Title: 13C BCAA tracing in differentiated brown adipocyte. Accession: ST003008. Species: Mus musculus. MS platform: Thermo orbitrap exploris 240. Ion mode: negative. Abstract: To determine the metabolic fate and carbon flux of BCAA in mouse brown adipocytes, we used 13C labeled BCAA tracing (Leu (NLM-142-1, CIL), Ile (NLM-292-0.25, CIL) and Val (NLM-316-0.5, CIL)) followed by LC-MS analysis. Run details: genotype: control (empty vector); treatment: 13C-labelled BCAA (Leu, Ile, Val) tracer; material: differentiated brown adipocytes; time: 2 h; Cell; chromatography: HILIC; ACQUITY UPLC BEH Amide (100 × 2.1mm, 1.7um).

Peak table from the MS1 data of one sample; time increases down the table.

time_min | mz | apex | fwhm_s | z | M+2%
3.28 | 146.8668 | 3.2e5 | 10 | - | -
3.28 | 163.8403 | 3.1e5 | 11 | - | -
3.28 | 110.8991 | 3.1e5 | 9 | - | -
3.28 | 165.8373 | 2.9e5 | 11 | - | -
3.28 | 481.2574 | 2.0e5 | 3 | - | -
3.28 | 161.0357 | 1.4e5 | 23 | - | -
3.28 | 197.0386 | 9.4e4 | 5 | - | -
3.28 | 162.8425 | 8.7e4 | 13 | - | -
3.28 | 231.0278 | 7.9e4 | 14 | - | -
3.28 | 173.8291 | 7.1e4 | 19 | - | -
3.29 | 155.9112 | 7.4e5 | 8 | - | -
3.29 | 157.9082 | 4.9e5 | 11 | - | -
3.29 | 169.8337 | 4.6e5 | 21 | - | -
3.29 | 144.8697 | 2.9e5 | 11 | - | -
3.29 | 359.0835 | 2.4e5 | 3 | - | -
3.29 | 128.8922 | 2.3e5 | 25 | - | -
3.29 | 183.9309 | 2.1e5 | 7 | - | -
3.29 | 148.8639 | 1.4e5 | 8 | - | -
3.29 | 159.9055 | 9.7e4 | 14 | - | -
3.29 | 98.9668 | 9.1e4 | 14 | - | -
3.29 | 361.0803 | 7.0e4 | 3 | - | -
3.30 | 127.0168 | 8.0e5 | 19 | - | -
3.30 | 167.8367 | 5.5e5 | 18 | - | -
3.30 | 129.0139 | 3.2e5 | 16 | - | -
3.30 | 118.0010 | 2.8e5 | 12 | - | -
3.30 | 130.8893 | 2.4e5 | 23 | - | -
3.30 | 171.8317 | 2.0e5 | 13 | - | -
3.30 | 212.0334 | 9.3e4 | 14 | - | -
3.30 | 200.9318 | 8.6e4 | 11 | - | -
3.32 | 116.0040 | 4.6e5 | 11 | - | -
3.32 | 169.0072 | 1.6e5 | 11 | - | -
3.32 | 211.1088 | 1.1e5 | 4 | - | -
3.32 | 203.0866 | 9.8e4 | 18 | - | -
3.32 | 132.8864 | 9.4e4 | 24 | - | -
3.32 | 226.0047 | 9.3e4 | 12 | - | -
3.32 | 217.1290 | 7.8e4 | 4 | - | -
3.33 | 305.0968 | 9.1e5 | 4 | 1 | -
3.33 | 509.2887 | 7.4e5 | 3 | 1 | -
3.33 | 341.0729 | 2.6e5 | 4 | 1 | 39
3.33 | 224.0075 | 2.0e5 | 11 | - | -
3.33 | 97.9650 | 1.8e5 | 14 | - | -
3.33 | 171.0042 | 1.7e5 | 10 | - | -
3.33 | 222.0105 | 1.4e5 | 10 | - | -
3.33 | 287.0906 | 1.1e5 | 10 | - | -
3.33 | 210.9317 | 1.1e5 | 24 | - | -
3.34 | 202.0850 | 2.9e5 | 32 | - | -
3.34 | 202.0740 | 2.7e5 | 11 | - | -
3.34 | 208.9346 | 2.7e5 | 24 | - | -
3.34 | 171.8319 | 1.7e5 | 15 | - | -
3.34 | 286.9122 | 8.0e4 | 7 | - | -
3.36 | 100.0040 | 9.6e5 | 9 | - | -
3.36 | 483.2731 | 1.5e5 | 5 | - | -
3.36 | 280.0366 | 1.3e5 | 7 | - | -
3.36 | 279.0295 | 1.0e5 | 9 | - | -
3.36 | 291.0756 | 6.9e4 | 6 | - | -
3.37 | 225.0981 | 6.0e5 | 10 | - | -
3.37 | 331.4801 | 1.3e5 | 21 | - | -
3.37 | 327.4861 | 1.1e5 | 23 | - | -
3.37 | 801.3404 | 7.6e4 | 10 | - | -
3.38 | 215.0328 | 7.9e5 | 10 | 1 | 31
3.38 | 370.1075 | 3.9e5 | 3 | - | -
3.38 | 481.2574 | 3.5e5 | 2 | - | -
3.38 | 229.1346 | 2.5e5 | 4 | - | -
3.38 | 303.9799 | 1.5e5 | 19 | - | -
3.38 | 840.6698 | 9.7e4 | 13 | - | -
3.38 | 347.0814 | 9.1e4 | 6 | - | -
3.38 | 427.6537 | 8.2e4 | 17 | - | -
3.38 | 490.4896 | 7.6e4 | 16 | - | -
3.38 | 517.9898 | 7.3e4 | 21 | - | -
3.38 | 848.6818 | 7.1e4 | 6 | - | -
3.38 | 383.4842 | 6.8e4 | 20 | - | -
3.38 | 382.4855 | 6.8e4 | 20 | - | -
3.40 | 193.9791 | 9.3e5 | 21 | - | -
3.40 | 197.9733 | 5.9e5 | 21 | - | -
3.40 | 123.9493 | 3.2e5 | 21 | - | -
3.40 | 328.4845 | 2.3e5 | 16 | - | -
3.40 | 248.9794 | 2.2e5 | 17 | - | -
3.40 | 694.6675 | 2.1e5 | 19 | - | -
3.40 | 106.9228 | 2.0e5 | 21 | - | -
3.40 | 838.6725 | 1.8e5 | 20 | - | -
3.40 | 696.6646 | 1.6e5 | 21 | - | -
3.40 | 198.0176 | 1.6e5 | 24 | - | -
3.40 | 354.9854 | 1.5e5 | 17 | - | -
3.40 | 269.0508 | 1.5e5 | 10 | - | -
3.40 | 250.9765 | 1.4e5 | 17 | - | -
3.40 | 355.9840 | 1.4e5 | 21 | - | -
3.40 | 246.9823 | 1.3e5 | 14 | - | -
3.40 | 357.9811 | 1.2e5 | 17 | - | -
3.40 | 464.9864 | 1.2e5 | 20 | - | -
3.40 | 127.9435 | 1.2e5 | 19 | - | -
3.40 | 358.1270 | 1.1e5 | 12 | - | -
3.40 | 409.9858 | 1.1e5 | 20 | - | -
3.40 | 785.0034 | 1.0e5 | 21 | - | -
3.40 | 500.9876 | 9.7e4 | 20 | - | -
3.40 | 426.9880 | 7.6e4 | 16 | - | -
3.40 | 642.3297 | 7.1e4 | 11 | - | -
3.41 | 87.9726 | 8.3e5 | 22 | - | -
3.41 | 144.9700 | 5.3e5 | 21 | - | -
3.41 | 125.9464 | 3.3e5 | 22 | - | -
3.41 | 333.0916 | 3.2e5 | 4 | - | -
